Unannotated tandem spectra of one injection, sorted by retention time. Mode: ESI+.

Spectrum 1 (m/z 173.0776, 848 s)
133.928 = 5, 148.924 = 6, 148.982 = 13, 150.971 = 5, 158.973 = 8, 173.079 = 100

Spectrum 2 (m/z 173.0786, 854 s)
148.976 = 14, 150.932 = 5, 150.975 = 5, 173.076 = 100

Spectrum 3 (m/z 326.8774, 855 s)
87.972 = 8, 90.974 = 100, 116.970 = 19, 148.980 = 14, 158.010 = 8, 158.963 = 65, 161.017 = 12, 174.154 = 16, 186.849 = 9, 190.025 = 10, 191.897 = 10, 208.906 = 9, 211.885 = 13, 215.868 = 12, 217.920 = 10, 230.888 = 9, 235.894 = 9, 243.030 = 11, 243.885 = 12, 245.885 = 12, 261.895 = 34, 261.926 = 18, 265.898 = 9, 267.076 = 12, 268.065 = 9, 279.904 = 9, 283.175 = 9, 325.266 = 9

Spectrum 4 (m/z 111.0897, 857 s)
109.013 = 14, 111.089 = 100

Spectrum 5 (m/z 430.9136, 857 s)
90.973 = 10, 133.099 = 6, 137.007 = 5, 158.965 = 4, 168.000 = 7, 190.016 = 5, 190.917 = 10, 206.895 = 5, 213.040 = 5, 226.907 = 4, 226.951 = 100, 227.959 = 6, 235.040 = 5, 260.946 = 4, 269.139 = 7, 275.155 = 4, 289.208 = 7, 306.897 = 6, 312.942 = 5, 318.980 = 4, 344.175 = 5, 362.925 = 7, 367.013 = 4, 383.979 = 8, 428.302 = 21, 429.195 = 5, 429.264 = 5, 429.327 = 4

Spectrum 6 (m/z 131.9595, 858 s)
80.934 = 3, 86.093 = 3, 97.009 = 5, 121.964 = 100, 123.967 = 11, 131.960 = 14

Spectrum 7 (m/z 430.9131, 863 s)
90.973 = 94, 99.113 = 7, 125.056 = 7, 158.967 = 47, 205.142 = 7, 206.894 = 10, 226.911 = 11, 226.951 = 100, 227.961 = 23, 233.979 = 9, 241.036 = 8, 241.255 = 7, 260.986 = 7, 264.958 = 8, 269.179 = 11, 270.018 = 6, 296.008 = 8, 298.968 = 15, 303.106 = 9, 306.902 = 8, 310.874 = 6, 315.964 = 6, 362.847 = 8, 363.792 = 7, 428.282 = 9, 428.321 = 35, 429.285 = 17, 429.390 = 14

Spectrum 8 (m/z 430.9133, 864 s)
80.945 = 10, 90.974 = 29, 107.963 = 9, 154.982 = 8, 158.963 = 55, 162.998 = 5, 163.109 = 7, 184.887 = 5, 185.882 = 9, 208.888 = 8, 218.890 = 7, 226.899 = 9, 226.950 = 100, 235.909 = 5, 240.921 = 6, 260.939 = 4, 280.018 = 11, 295.018 = 6, 304.977 = 5, 309.166 = 9, 320.866 = 7, 362.918 = 18, 386.962 = 6, 405.976 = 6, 420.337 = 10, 428.302 = 21, 429.168 = 6, 429.319 = 25

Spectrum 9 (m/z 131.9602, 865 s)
86.093 = 12, 99.609 = 5, 108.517 = 18, 109.516 = 6, 121.965 = 100, 124.270 = 4, 131.961 = 22

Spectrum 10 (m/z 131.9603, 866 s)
86.094 = 6, 121.965 = 100, 123.968 = 4, 131.958 = 17

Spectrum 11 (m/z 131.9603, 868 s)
90.901 = 5, 97.008 = 5, 103.952 = 6, 111.017 = 6, 120.023 = 5, 121.944 = 5, 121.965 = 100, 123.962 = 20, 131.960 = 29

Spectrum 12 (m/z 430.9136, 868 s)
90.974 = 7, 135.001 = 3, 158.964 = 11, 180.059 = 4, 184.893 = 7, 185.985 = 4, 200.871 = 4, 218.934 = 3, 226.950 = 100, 227.948 = 4, 258.011 = 4, 293.078 = 3, 294.219 = 6, 294.943 = 7, 296.864 = 10, 298.990 = 3, 346.794 = 4, 362.918 = 12, 363.809 = 3, 389.321 = 4, 428.299 = 5, 429.123 = 3, 429.212 = 3, 429.267 = 5, 429.297 = 16, 429.368 = 3

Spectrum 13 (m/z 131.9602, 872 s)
121.964 = 100, 123.964 = 15, 131.960 = 18

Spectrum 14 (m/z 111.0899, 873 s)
82.934 = 11, 88.002 = 10, 100.012 = 14, 100.928 = 10, 100.945 = 14, 100.997 = 16, 109.017 = 18, 111.089 = 100

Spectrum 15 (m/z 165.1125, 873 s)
80.942 = 6, 83.060 = 18, 85.084 = 10, 110.082 = 10, 121.972 = 8, 122.974 = 6, 123.083 = 15, 124.086 = 45, 125.078 = 24, 125.106 = 8, 126.071 = 7, 145.953 = 5, 148.085 = 18, 149.076 = 7, 165.109 = 100

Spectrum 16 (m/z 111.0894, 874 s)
89.000 = 13, 97.003 = 20, 98.012 = 15, 100.946 = 32, 111.088 = 100

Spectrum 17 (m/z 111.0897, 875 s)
100.948 = 15, 106.013 = 20, 109.014 = 12, 111.089 = 100

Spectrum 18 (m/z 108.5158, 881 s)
76.997 = 8, 77.988 = 8, 78.996 = 11, 83.956 = 10, 84.077 = 6, 86.981 = 6, 87.002 = 100, 87.999 = 7, 94.006 = 6, 96.009 = 53, 97.008 = 6, 98.011 = 32, 99.940 = 5, 100.013 = 6, 105.013 = 6

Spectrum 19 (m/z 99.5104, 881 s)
74.935 = 4, 77.995 = 19, 83.995 = 7, 87.002 = 41, 88.003 = 19, 89.003 = 6, 90.945 = 4, 96.008 = 28, 97.008 = 100, 98.007 = 10

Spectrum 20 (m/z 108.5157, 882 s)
77.997 = 16, 82.012 = 3, 82.995 = 4, 85.987 = 3, 86.004 = 23, 87.002 = 100, 88.005 = 3, 88.025 = 5, 94.933 = 5, 95.009 = 5, 96.008 = 56, 97.003 = 3, 98.012 = 35, 99.033 = 5, 99.945 = 6, 105.028 = 3, 106.012 = 5, 107.014 = 5

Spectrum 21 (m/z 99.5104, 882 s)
74.934 = 4, 77.996 = 4, 78.995 = 5, 83.995 = 6, 86.903 = 4, 87.002 = 100, 88.002 = 48, 88.022 = 3, 89.001 = 28, 89.947 = 3, 93.000 = 9, 96.007 = 80, 97.007 = 82, 98.004 = 28

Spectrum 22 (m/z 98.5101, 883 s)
77.997 = 4, 78.996 = 4, 82.995 = 5, 86.005 = 8, 87.002 = 100, 88.002 = 16, 88.023 = 4, 90.009 = 3, 90.941 = 4, 93.045 = 6, 95.010 = 12, 96.008 = 85, 97.008 = 62

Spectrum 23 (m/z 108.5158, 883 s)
76.997 = 3, 77.996 = 11, 82.993 = 4, 86.004 = 11, 87.002 = 100, 88.002 = 4, 94.012 = 4, 95.010 = 8, 95.028 = 3, 96.007 = 82, 97.009 = 4, 98.011 = 18, 99.947 = 8, 104.016 = 4, 106.008 = 5, 107.016 = 4

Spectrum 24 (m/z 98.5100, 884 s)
77.996 = 10, 83.995 = 3, 86.003 = 10, 87.002 = 100, 88.002 = 9, 95.009 = 13, 96.006 = 44, 97.005 = 5

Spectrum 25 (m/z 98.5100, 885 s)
77.998 = 6, 79.018 = 5, 82.994 = 7, 86.004 = 9, 87.002 = 100, 88.003 = 17, 88.948 = 4, 89.002 = 4, 90.006 = 4, 90.123 = 5, 90.945 = 9, 92.001 = 4, 95.009 = 3, 96.007 = 65, 97.007 = 23

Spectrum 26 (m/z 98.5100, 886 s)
77.995 = 14, 86.004 = 12, 87.001 = 100, 87.073 = 3, 87.124 = 3, 89.002 = 4, 90.945 = 8, 95.011 = 8, 96.006 = 67, 97.001 = 5

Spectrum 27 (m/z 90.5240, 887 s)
77.998 = 8, 79.015 = 3, 82.995 = 3, 87.002 = 100, 88.004 = 4, 88.020 = 5

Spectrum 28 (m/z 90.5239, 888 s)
77.997 = 7, 87.002 = 100, 88.022 = 9

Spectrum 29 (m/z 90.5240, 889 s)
77.997 = 8, 87.002 = 100, 88.021 = 4

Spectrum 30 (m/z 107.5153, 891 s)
75.007 = 30, 84.014 = 44, 86.005 = 100, 86.029 = 12, 88.950 = 9, 93.018 = 66, 95.008 = 38, 95.030 = 19, 96.004 = 15, 98.013 = 11, 100.014 = 9, 105.008 = 9, 105.029 = 12

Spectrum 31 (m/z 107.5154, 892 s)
76.998 = 78, 82.975 = 14, 84.014 = 93, 86.004 = 86, 87.003 = 56, 88.950 = 16, 93.017 = 100, 95.006 = 22, 95.031 = 27, 97.014 = 23, 97.990 = 21, 104.016 = 21, 105.076 = 12

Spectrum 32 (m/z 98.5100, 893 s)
86.004 = 10, 87.001 = 100, 87.107 = 3, 90.011 = 3, 90.944 = 5, 95.014 = 4, 96.007 = 81, 97.008 = 5

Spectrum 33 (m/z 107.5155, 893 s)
84.012 = 53, 86.004 = 100, 87.001 = 24, 93.019 = 43, 100.990 = 19, 105.025 = 24, 106.001 = 24

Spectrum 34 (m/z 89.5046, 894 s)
77.997 = 9, 86.005 = 8, 87.002 = 100

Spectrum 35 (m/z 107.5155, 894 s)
84.014 = 26, 86.003 = 100, 86.999 = 11, 93.018 = 52, 95.008 = 29, 97.954 = 14, 100.942 = 10, 104.016 = 17, 104.031 = 12, 105.028 = 12

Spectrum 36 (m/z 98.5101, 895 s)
77.992 = 7, 86.004 = 6, 87.001 = 81, 90.945 = 6, 96.007 = 100

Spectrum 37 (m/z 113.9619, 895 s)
90.945 = 31, 100.941 = 7, 102.007 = 4, 108.957 = 6, 111.010 = 1, 113.962 = 100

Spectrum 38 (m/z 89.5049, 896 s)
77.998 = 4, 86.004 = 10, 87.001 = 100

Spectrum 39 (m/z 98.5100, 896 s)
77.995 = 12, 82.992 = 6, 86.004 = 14, 87.001 = 100, 90.943 = 5, 95.010 = 9, 96.008 = 63, 97.009 = 9

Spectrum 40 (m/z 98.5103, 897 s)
77.996 = 13, 86.005 = 5, 87.002 = 100, 90.946 = 6, 95.010 = 3, 96.008 = 36

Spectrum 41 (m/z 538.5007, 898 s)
95.011 = 8, 228.917 = 9, 311.183 = 8, 321.867 = 10, 343.773 = 9, 360.029 = 9, 380.953 = 8, 386.476 = 10, 438.123 = 9, 453.953 = 9, 454.944 = 15, 459.013 = 8, 472.295 = 11, 482.338 = 8, 487.362 = 10, 494.712 = 8, 496.469 = 10, 498.469 = 12, 498.492 = 16, 507.492 = 19, 508.529 = 8, 510.006 = 100, 510.386 = 9, 510.510 = 23, 519.002 = 61, 519.497 = 13, 527.002 = 10, 531.889 = 11

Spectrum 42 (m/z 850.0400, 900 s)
155.000 = 28, 164.959 = 20, 173.001 = 9, 176.001 = 12, 237.261 = 9, 254.968 = 9, 267.996 = 9, 290.936 = 9, 299.931 = 11, 339.211 = 9, 431.932 = 12, 520.596 = 9, 523.444 = 9, 543.958 = 14, 553.461 = 13, 563.965 = 19, 619.515 = 9, 639.240 = 11, 673.884 = 9, 675.995 = 14, 683.986 = 9, 693.989 = 12, 699.258 = 9, 724.424 = 10, 729.298 = 9, 807.998 = 100, 808.993 = 17, 850.041 = 70

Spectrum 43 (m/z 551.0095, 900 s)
74.929 = 6, 95.009 = 4, 113.965 = 5, 115.958 = 25, 133.970 = 17, 188.003 = 4, 227.001 = 4, 453.958 = 4, 475.810 = 4, 517.983 = 6, 518.493 = 4, 526.001 = 8, 526.484 = 5, 526.513 = 6, 526.994 = 100, 527.492 = 17, 527.986 = 6, 528.499 = 6, 528.994 = 5, 529.514 = 4, 537.005 = 5, 537.505 = 10, 538.003 = 4, 538.502 = 99, 539.003 = 26, 539.499 = 30, 540.480 = 5, 541.496 = 4

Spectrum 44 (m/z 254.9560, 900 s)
90.945 = 25, 95.088 = 17, 101.938 = 9, 102.946 = 9, 142.958 = 7, 146.960 = 8, 150.967 = 27, 155.976 = 11, 169.922 = 7, 170.925 = 16, 173.960 = 17, 173.985 = 19, 174.998 = 8, 186.924 = 11, 189.966 = 11, 191.971 = 100, 195.964 = 8, 201.004 = 8, 209.980 = 58, 210.984 = 22, 214.987 = 28, 215.978 = 10, 231.938 = 20, 231.966 = 10, 239.149 = 9, 249.849 = 8, 249.909 = 9, 251.283 = 9

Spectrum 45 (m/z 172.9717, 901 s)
88.951 = 18, 90.901 = 61, 90.945 = 63, 92.898 = 26, 97.004 = 18, 98.976 = 17, 100.942 = 27, 111.981 = 41, 113.960 = 34, 121.007 = 15, 130.007 = 31, 130.964 = 23, 131.929 = 41, 131.946 = 25, 131.971 = 27, 132.000 = 21, 132.959 = 23, 133.933 = 23, 140.949 = 15, 143.001 = 17, 148.018 = 23, 148.978 = 44, 149.012 = 15, 149.940 = 44, 149.960 = 81, 150.968 = 77, 155.976 = 67, 167.972 = 100

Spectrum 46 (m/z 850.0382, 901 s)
134.022 = 16, 148.173 = 21, 245.006 = 13, 245.924 = 15, 247.934 = 14, 297.928 = 24, 299.931 = 17, 304.932 = 15, 319.937 = 25, 340.924 = 13, 431.950 = 17, 466.851 = 15, 554.867 = 14, 563.908 = 14, 563.970 = 17, 655.762 = 14, 655.965 = 21, 657.952 = 16, 675.981 = 42, 680.992 = 16, 687.555 = 14, 724.342 = 13, 762.985 = 23, 773.783 = 16, 779.130 = 19, 807.995 = 100, 808.985 = 34, 850.046 = 65

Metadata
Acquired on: maXis
Sample: run type: blank
Dataset: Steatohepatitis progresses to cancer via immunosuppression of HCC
